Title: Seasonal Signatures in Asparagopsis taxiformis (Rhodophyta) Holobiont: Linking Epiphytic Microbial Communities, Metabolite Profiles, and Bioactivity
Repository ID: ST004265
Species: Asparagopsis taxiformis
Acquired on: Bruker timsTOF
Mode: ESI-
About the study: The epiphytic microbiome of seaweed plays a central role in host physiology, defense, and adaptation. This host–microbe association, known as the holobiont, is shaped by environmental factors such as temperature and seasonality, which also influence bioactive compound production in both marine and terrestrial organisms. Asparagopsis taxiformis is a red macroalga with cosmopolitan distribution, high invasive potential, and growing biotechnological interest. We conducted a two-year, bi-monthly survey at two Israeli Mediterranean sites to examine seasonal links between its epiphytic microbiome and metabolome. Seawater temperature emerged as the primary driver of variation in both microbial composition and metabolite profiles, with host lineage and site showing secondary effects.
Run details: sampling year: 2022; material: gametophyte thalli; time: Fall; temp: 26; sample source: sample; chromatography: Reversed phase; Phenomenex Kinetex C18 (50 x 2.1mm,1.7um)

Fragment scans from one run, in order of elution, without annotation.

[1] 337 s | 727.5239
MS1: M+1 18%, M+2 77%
359.8352 999
439.7604 946
521.6882 719
485.7469 701
160.8445 622
441.7465 517
357.8361 491
441.7608 482
485.7701 403
519.6891 377
325.9155 333
483.7338 333
523.6816 333
321.1656 324

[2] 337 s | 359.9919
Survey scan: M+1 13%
249.0270 999
254.9392 977
269.9580 955
182.2164 866

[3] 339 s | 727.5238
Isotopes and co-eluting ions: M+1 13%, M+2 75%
359.8341 999
439.7562 598
357.8362 512
521.6862 467
441.7575 433
361.8335 426
323.9161 371
519.6851 285
603.6057 254
523.6779 247
321.9032 223
280.9117 209
160.8433 199
360.8279 189
440.7659 185
601.6123 172
239.9252 165
565.6697 158
182.8264 155
331.8334 151
403.8239 151
487.7632 148
727.5294 134
358.8347 130
443.7602 130
126.9057 127
290.9416 127

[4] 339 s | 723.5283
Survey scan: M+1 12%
126.9060 999
359.8351 822
439.7604 816
357.8367 740
323.9164 550
519.6839 449
357.8242 398
437.7634 329
249.9173 322
599.5962 247
205.8822 234

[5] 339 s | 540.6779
126.9052 999

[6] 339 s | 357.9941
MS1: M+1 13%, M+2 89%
248.0520 999
264.0528 999
269.9600 754

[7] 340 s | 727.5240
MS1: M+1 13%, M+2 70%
439.7587 999
359.8330 725
361.8346 443
441.7587 393
357.8328 277
521.6840 270
325.9156 255
485.7487 218
281.9245 194
160.8433 188
523.6855 178
158.8447 169
323.9116 166
443.7544 160
279.9262 157
360.8345 154
251.9057 148
565.6767 148
162.8416 145
437.7646 145
363.8463 138
375.8306 120
485.7694 120
681.7275 117
331.8407 114
361.8551 114

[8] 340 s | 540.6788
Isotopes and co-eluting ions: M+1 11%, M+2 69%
126.9063 999

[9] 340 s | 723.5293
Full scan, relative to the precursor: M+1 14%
439.7597 999
357.8387 869
126.9043 837
359.8356 798
437.7605 616
160.8436 376
323.9107 376
439.7444 363
483.7500 337
331.8390 331
158.8463 285
401.8239 272
276.7970 260
375.8238 260
399.7628 240

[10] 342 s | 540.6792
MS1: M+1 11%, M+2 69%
126.9051 999
336.8557 285
238.7514 278

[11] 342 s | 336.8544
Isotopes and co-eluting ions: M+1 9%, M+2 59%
289.9334 999

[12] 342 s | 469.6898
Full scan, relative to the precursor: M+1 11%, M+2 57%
269.8404 999
267.8435 884
177.0661 749
